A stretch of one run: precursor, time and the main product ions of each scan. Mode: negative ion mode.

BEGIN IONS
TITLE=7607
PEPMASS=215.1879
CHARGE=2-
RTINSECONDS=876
60.5850 7
61.9874 7
116.9952 10
122.8935 10
125.8724 100
126.8805 7
127.8689 5
128.9952 16
153.1281 14
157.8628 29
159.0420 17
166.9924 39
167.0078 6
170.8702 6
171.1035 6
175.0026 6
182.8587 70
194.9875 67
195.0069 19
197.1183 12
217.8005 5
219.1172 23
END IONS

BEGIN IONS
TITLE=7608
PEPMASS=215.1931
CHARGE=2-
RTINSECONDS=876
59.0129 6
60.5842 9
61.9877 7
89.1640 6
97.9966 8
111.3618 6
116.1400 6
116.9950 10
125.8724 100
128.9957 20
136.6665 6
153.1278 10
157.8631 25
159.0427 11
166.9920 42
170.8695 8
175.0587 7
182.8597 78
194.9875 58
195.0071 16
197.1175 8
219.1038 16
END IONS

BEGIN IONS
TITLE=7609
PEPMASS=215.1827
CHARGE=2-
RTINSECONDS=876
61.9876 7
90.6870 5
116.9952 10
122.8943 7
125.8724 100
128.9954 18
153.1283 12
157.8624 30
159.0426 13
166.9925 31
167.0082 5
170.8705 6
170.9453 6
171.1029 7
175.0007 6
182.8590 55
194.9876 60
195.0064 15
195.9915 6
197.1187 8
219.0900 10
219.1158 12
END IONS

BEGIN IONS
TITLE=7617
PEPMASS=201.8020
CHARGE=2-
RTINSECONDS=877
159.8933 8
164.8357 100
166.8328 31
201.8020 82
END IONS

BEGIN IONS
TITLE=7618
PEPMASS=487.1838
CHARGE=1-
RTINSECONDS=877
60.9417 8
73.0397 83
85.0402 9
173.0590 9
259.1068 100
386.9922 3
406.9991 3
426.9920 4
487.1828 67
END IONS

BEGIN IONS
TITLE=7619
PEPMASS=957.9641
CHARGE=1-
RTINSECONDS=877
466.7605 27
702.0563 33
702.2066 33
702.4265 24
726.5973 31
957.9541 100
END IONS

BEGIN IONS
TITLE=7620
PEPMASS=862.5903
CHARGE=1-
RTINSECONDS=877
213.0148 84
218.9271 100
218.9516 53
435.0206 44
761.4311 32
END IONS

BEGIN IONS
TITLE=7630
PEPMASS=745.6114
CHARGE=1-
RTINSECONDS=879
60.9393 100
60.9424 54
95.0063 53
101.0553 50
160.0658 55
161.9363 45
346.9089 54
604.8445 54
707.2737 56
END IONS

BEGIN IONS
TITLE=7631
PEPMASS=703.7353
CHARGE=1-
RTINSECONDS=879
60.9463 13
66.9198 4
70.9338 5
128.8616 5
273.2219 5
473.4377 5
669.0079 4
703.7361 100
END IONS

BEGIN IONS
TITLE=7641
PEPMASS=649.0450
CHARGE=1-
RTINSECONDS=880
60.9396 2
60.9424 1
144.8529 1
213.0154 3
213.1611 1
291.8635 1
327.0051 1
347.0131 2
434.0287 2
435.0225 21
580.0469 3
629.0326 4
649.0463 100
END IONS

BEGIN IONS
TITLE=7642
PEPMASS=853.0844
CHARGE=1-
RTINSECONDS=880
60.9370 53
92.9797 15
521.7001 20
702.7507 39
853.0919 100
END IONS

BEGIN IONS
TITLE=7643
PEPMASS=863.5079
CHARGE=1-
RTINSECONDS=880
160.0936 33
176.7860 32
213.0144 100
389.2503 35
557.4044 37
END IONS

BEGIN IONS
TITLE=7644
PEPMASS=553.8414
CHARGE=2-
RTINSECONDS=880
53.1237 28
60.9420 78
62.7204 25
65.4640 28
75.4262 28
76.6751 30
93.6596 33
99.9252 26
111.7011 28
118.9431 65
162.9331 100
172.7185 26
174.8785 28
187.9421 47
190.1304 28
202.9293 45
280.8700 30
334.2087 27
END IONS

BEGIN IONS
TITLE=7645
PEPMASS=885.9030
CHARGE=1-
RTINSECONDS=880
71.9826 29
112.8393 31
232.0161 36
301.7038 100
702.2792 89
885.8942 98
END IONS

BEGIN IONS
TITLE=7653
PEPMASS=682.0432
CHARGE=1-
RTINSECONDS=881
77.9925 3
80.9057 3
143.0106 17
187.1413 3
213.0142 38
215.9694 10
215.9954 20
229.0096 6
239.0105 4
310.1840 3
453.0343 100
492.5319 3
546.0631 3
650.0548 8
682.0441 48
END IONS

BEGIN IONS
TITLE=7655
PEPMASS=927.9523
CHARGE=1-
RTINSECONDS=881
134.8398 6
545.8090 7
643.8095 9
701.5895 11
701.7080 11
927.9503 100
END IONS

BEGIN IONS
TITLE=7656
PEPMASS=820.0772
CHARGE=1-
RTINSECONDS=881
60.9378 35
111.1476 15
130.9362 13
163.8686 15
515.8748 16
701.6154 15
701.7862 16
820.0750 100
END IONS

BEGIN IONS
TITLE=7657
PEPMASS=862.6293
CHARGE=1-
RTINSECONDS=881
60.9360 49
213.0151 100
435.0229 33
530.5254 23
701.8722 42
END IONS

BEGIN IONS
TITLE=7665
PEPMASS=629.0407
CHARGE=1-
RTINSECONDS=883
60.9447 2
65.0067 1
67.0086 1
83.0621 2
195.1129 1
521.0283 2
609.0339 2
629.0395 100
END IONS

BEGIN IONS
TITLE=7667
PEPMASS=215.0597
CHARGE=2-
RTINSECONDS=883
60.5855 7
78.9184 5
99.9249 5
116.9944 6
122.8936 6
125.8725 100
126.8803 6
128.9954 17
153.0913 7
153.1279 9
157.8628 25
159.0424 11
164.9956 6
166.9922 35
170.8703 5
171.1021 6
175.0006 5
182.8589 67
194.9874 50
195.0071 11
197.1178 10
219.1168 15
END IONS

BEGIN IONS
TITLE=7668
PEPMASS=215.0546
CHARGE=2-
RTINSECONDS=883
51.3878 5
54.9040 6
60.8490 13
75.4636 5
78.9178 5
116.9955 9
122.8934 6
125.8725 100
126.8805 6
128.9955 15
153.1285 10
157.8625 22
159.0421 11
166.9921 36
171.1028 10
182.8596 69
186.9991 7
194.9876 64
195.0064 17
195.0251 5
197.1181 9
197.6485 6
END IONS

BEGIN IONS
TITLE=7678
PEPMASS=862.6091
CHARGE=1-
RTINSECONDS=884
60.9404 100
181.9038 44
213.0164 74
245.0821 31
279.9893 35
301.7090 75
688.0286 49
701.2079 47
END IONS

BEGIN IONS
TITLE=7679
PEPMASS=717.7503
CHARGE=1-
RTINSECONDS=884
60.2365 4
60.5991 6
80.9968 4
201.5295 5
218.6879 21
470.2020 4
717.7496 100
END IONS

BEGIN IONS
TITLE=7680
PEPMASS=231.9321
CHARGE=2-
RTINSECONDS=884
84.9378 26
85.9458 9
99.9249 93
100.9327 31
113.9408 10
115.9199 62
116.9278 46
127.8696 28
128.9276 8
129.9355 38
141.9360 9
142.9435 40
143.9515 47
144.9228 24
147.9464 15
157.9310 16
159.8598 8
160.0453 9
175.9416 100
186.9338 54
187.9416 67
218.9246 11
END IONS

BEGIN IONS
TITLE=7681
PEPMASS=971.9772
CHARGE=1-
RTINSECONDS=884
211.1786 21
419.3097 23
702.8773 45
739.4730 24
971.9807 100
END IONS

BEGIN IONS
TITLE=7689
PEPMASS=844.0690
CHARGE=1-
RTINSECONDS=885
128.8404 16
218.1093 22
218.1320 100
578.2724 17
844.0603 28
END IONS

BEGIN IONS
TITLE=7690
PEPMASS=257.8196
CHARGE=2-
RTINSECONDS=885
219.8456 44
221.8426 100
257.8203 3
END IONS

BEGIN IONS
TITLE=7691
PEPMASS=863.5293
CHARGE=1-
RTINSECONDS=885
86.0510 14
103.0897 12
107.1315 12
114.0067 13
146.0044 11
213.0141 43
215.9388 35
215.9645 100
247.0665 14
408.8418 15
667.5092 13
END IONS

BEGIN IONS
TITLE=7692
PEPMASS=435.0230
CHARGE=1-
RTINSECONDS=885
60.9393 1
90.1006 1
233.0075 1
307.0018 1
327.0068 3
347.0123 2
354.9896 1
367.0187 1
374.9894 1
394.9941 1
415.0130 2
435.0235 100
END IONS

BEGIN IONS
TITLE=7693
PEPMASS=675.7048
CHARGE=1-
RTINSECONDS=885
60.9369 23
210.7533 9
344.1143 8
407.7739 8
502.4071 8
585.4454 9
675.7030 100
END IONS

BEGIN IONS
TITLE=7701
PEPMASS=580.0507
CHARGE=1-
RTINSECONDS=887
66.9306 1
107.1260 1
171.9319 1
183.9582 1
218.9891 2
316.1837 1
367.0369 8
471.0283 1
491.0493 1
559.0386 2
560.0463 3
580.0508 100
END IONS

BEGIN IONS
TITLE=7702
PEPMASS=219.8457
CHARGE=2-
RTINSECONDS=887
129.8664 1
143.8988 1
158.8856 1
159.8931 1
160.8419 11
184.8768 1
201.8351 2
201.8802 1
202.8874 1
219.8457 100
END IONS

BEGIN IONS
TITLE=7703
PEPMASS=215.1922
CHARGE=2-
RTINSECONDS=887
58.9927 4
59.0129 4
60.5848 5
116.9950 6
125.8725 100
126.8802 9
127.8699 5
128.9956 13
153.1268 5
157.8625 29
159.0425 8
164.9943 5
166.9927 23
167.0084 5
175.0016 5
182.8593 47
186.8976 4
186.9986 5
194.9876 42
195.0070 11
197.1184 10
219.1176 15
END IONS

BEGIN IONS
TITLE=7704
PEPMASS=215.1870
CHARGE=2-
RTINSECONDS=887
60.6145 5
61.7279 4
94.9485 4
107.5017 3
115.3092 3
115.4752 3
116.9948 3
125.8725 100
126.8803 9
128.9949 8
153.1282 7
157.8626 25
159.0425 8
162.7546 3
166.9923 23
167.0081 4
182.8594 34
194.9878 44
195.0061 7
197.1178 5
218.1706 19
229.9442 3
END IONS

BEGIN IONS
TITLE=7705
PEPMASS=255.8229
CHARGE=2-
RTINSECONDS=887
219.8456 100
END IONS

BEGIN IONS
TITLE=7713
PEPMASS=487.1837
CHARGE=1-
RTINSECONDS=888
60.9450 3
60.9482 5
73.0398 70
85.0399 6
173.0581 11
259.1068 100
430.7133 2
447.0020 3
456.1168 3
466.9926 4
487.1835 62
END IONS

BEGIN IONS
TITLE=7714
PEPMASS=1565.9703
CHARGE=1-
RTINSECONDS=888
219.4913 96
219.5154 100
253.6250 54
388.2255 56
970.7886 59
END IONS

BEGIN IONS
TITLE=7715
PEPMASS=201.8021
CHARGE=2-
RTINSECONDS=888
141.8676 2
159.8934 17
164.8358 100
166.8328 33
201.8020 89
END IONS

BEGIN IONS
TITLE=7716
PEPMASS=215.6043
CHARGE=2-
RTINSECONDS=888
51.0659 3
60.5847 5
63.7499 3
72.6251 3
111.0098 3
115.9208 3
116.9946 5
122.8932 4
125.8726 100
126.8806 8
127.8702 4
128.9946 3
153.1274 3
157.8622 26
159.0425 8
166.9921 12
170.8708 5
182.8595 13
194.9874 18
195.0065 6
197.1183 4
219.1115 10
END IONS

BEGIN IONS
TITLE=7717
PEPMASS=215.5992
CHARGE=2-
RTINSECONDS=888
60.5847 4
64.3509 2
66.9629 3
84.0419 3
116.9951 3
125.8725 100
126.8802 11
127.8688 3
128.9950 7
153.0911 3
153.1280 5
157.8624 31
159.0417 3
164.9954 3
166.9924 10
170.8698 4
182.8608 11
194.9878 19
195.0059 4
195.9906 3
197.1183 3
219.0870 11
END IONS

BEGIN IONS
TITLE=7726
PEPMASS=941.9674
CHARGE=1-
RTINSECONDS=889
219.1131 79
232.8634 16
597.3959 18
821.5061 18
941.9641 100
END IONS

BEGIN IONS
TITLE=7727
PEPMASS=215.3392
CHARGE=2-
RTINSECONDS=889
59.0127 4
60.5845 5
61.4394 3
94.4721 2
116.9951 4
125.8725 100
126.8804 7
128.9951 8
141.0696 3
147.0057 3
153.1282 5
157.8627 26
159.0423 6
166.9923 16
170.8705 6
171.1031 4
182.8594 32
194.9878 32
195.0071 7
197.1188 4
219.1070 10
219.1294 5
END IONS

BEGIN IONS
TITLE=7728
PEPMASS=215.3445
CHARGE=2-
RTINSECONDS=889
57.0797 3
60.9433 7
60.9467 7
78.9181 4
95.0595 3
110.1186 4
116.9948 7
122.8932 5
125.8726 100
126.8802 7
128.9953 8
149.8384 3
153.1285 5
157.8625 30
159.0423 6
159.8593 3
166.9924 21
182.8588 38
194.9876 34
195.0064 6
195.2145 5
197.1184 5
END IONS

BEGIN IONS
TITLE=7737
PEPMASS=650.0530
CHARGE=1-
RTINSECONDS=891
60.9386 5
60.9416 6
190.0560 2
211.1367 2
213.0144 17
260.2151 3
430.1289 3
435.0223 11
436.0271 9
467.4197 3
611.3446 3
650.0501 100
END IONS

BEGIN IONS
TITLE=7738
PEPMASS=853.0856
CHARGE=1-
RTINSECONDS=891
96.8695 17
155.8582 21
177.1836 18
219.0019 62
423.3235 18
653.0410 20
853.0898 100
END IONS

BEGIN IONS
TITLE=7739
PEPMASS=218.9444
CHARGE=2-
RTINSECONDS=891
58.0912 7
60.9394 18
61.9871 16
129.8669 8
130.8881 9
132.9893 16
142.8976 10
142.9919 10
159.8931 10
160.8417 92
170.9876 39
172.8831 10
174.9896 100
175.0368 19
178.9924 40
190.9925 26
198.9826 44
198.9993 60
201.8349 30
202.3485 7
236.5620 7
END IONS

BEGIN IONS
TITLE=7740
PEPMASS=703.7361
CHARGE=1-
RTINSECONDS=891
141.9929 9
301.7043 8
472.5299 7
703.7369 100
END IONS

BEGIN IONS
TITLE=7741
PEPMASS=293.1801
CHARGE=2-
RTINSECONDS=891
60.6427 1
60.6456 1
92.9944 2
96.9592 49
120.0982 1
162.8386 2
193.1593 2
217.5086 6
233.0036 1
242.9868 2
244.9835 1
252.9874 5
272.9965 5
293.1798 100
301.7031 2
303.2542 1
END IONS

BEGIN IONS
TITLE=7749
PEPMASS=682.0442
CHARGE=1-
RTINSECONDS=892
60.9399 7
60.9430 3
69.0333 3
76.1081 3
92.9945 4
143.0112 22
213.0141 39
229.0100 6
383.0296 5
409.2541 3
453.0343 100
650.0541 12
682.0427 52
END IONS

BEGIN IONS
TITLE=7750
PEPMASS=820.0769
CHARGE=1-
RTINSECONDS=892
72.0981 12
108.0185 12
195.0520 15
197.8806 13
215.9674 64
215.9942 74
237.2277 14
820.0760 100
END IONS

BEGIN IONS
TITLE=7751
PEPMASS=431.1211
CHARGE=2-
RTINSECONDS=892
57.0083 4
59.2299 2
60.3650 2
60.6986 2
60.9422 4
74.7902 2
75.2196 2
83.9016 2
133.1381 3
143.0495 4
171.0556 7
173.0579 44
187.0965 4
199.0376 66
211.0691 4
231.0094 4
231.0754 100
350.9899 2
370.9955 2
390.9908 11
411.0051 14
431.1172 17
END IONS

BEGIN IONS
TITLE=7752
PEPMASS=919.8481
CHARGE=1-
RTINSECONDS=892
64.0559 37
76.9515 32
188.8841 39
301.7153 77
463.2776 38
569.3533 36
709.4563 100
END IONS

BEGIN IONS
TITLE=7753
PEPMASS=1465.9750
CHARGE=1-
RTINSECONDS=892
120.1371 30
709.5106 100
1122.0591 36
1324.5599 34
END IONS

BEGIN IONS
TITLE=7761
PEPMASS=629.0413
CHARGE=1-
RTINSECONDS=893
60.9459 2
93.9517 1
322.9674 1
451.4550 1
481.0121 2
521.0186 2
609.0294 2
629.0397 100
END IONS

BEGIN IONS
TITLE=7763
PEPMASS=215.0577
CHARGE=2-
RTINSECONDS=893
59.1690 6
60.5864 11
63.9115 6
99.9250 7
116.9956 10
125.8725 91
128.9955 21
148.4314 5
153.1283 9
157.8627 25
159.0428 12
164.9971 5
166.9924 38
167.0062 6
182.8589 100
186.8983 8
186.9981 9
194.9877 73
195.0076 16
197.1188 12
219.1131 17
219.1387 11
END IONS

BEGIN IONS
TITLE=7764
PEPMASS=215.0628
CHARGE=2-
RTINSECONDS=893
60.8505 19
68.2975 9
78.9176 9
94.8978 8
116.8066 8
116.9949 9
125.8724 92
128.9951 24
153.1282 14
157.8624 27
159.0424 23
164.9947 10
166.9921 43
167.0089 9
171.1025 13
175.0005 10
180.2029 9
182.8595 100
194.9877 88
195.0063 14
197.1196 12
229.8378 7
END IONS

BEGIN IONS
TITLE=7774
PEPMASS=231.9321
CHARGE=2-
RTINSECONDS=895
60.5911 5
84.9378 25
85.9455 9
99.9249 88
100.9328 38
113.9405 10
115.9200 60
116.9278 51
127.8698 22
128.9278 6
129.9358 36
141.9359 6
142.9435 37
143.9516 48
144.9228 24
147.9460 13
157.9311 16
159.8599 6
175.9416 100
186.9340 49
187.9416 65
218.9258 18
END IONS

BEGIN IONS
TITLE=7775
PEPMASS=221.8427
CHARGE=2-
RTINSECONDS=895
60.9458 1
99.9251 1
115.9193 1
118.8990 1
121.0285 1
141.8674 1
145.8986 1
147.9017 1
154.9918 1
162.8387 15
176.8366 8
176.9051 1
177.0348 1
177.9141 1
184.8759 1
186.8735 1
202.8876 1
203.8322 2
203.8754 1
204.8831 1
219.8454 1
221.8426 100
END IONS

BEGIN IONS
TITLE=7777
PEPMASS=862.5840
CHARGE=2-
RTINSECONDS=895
60.9356 68
60.9390 65
127.8234 32
213.0146 100
316.4073 32
360.5031 33
387.0179 28
702.1438 36
723.8139 31
END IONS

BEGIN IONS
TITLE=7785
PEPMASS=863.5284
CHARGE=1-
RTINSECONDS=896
60.9415 89
84.9044 43
213.0141 100
297.0526 51
543.2724 54
630.4168 48
END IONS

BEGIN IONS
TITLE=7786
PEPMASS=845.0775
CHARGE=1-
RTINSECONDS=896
60.9383 67
301.7034 100
316.9103 32
333.1754 28
588.0137 37
684.8140 30
701.9348 55
845.0860 86
END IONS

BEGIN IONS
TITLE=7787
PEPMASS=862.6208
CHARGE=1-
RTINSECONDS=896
63.0765 25
213.0137 66
219.0084 100
436.3970 33
531.4177 30
END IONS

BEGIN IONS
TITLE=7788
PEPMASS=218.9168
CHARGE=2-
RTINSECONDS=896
60.9416 18
61.9875 8
86.3947 8
129.8667 11
132.9897 17
152.9953 9
154.9913 12
159.8931 9
160.8417 96
161.7424 8
166.8652 8
170.9872 39
172.8824 11
174.9896 100
175.0372 15
178.9926 50
184.8761 9
190.9924 29
198.9817 45
199.0004 47
201.8349 23
201.8802 13
END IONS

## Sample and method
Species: Danio rerio
Mass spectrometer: Thermo Q Exactive HF-X Orbitrap
Material: muscle
Genotype: tango2 mutant
Method: reversed phase C18, positive/negative switching, lipidomics
Time: 4 weeks
Sample: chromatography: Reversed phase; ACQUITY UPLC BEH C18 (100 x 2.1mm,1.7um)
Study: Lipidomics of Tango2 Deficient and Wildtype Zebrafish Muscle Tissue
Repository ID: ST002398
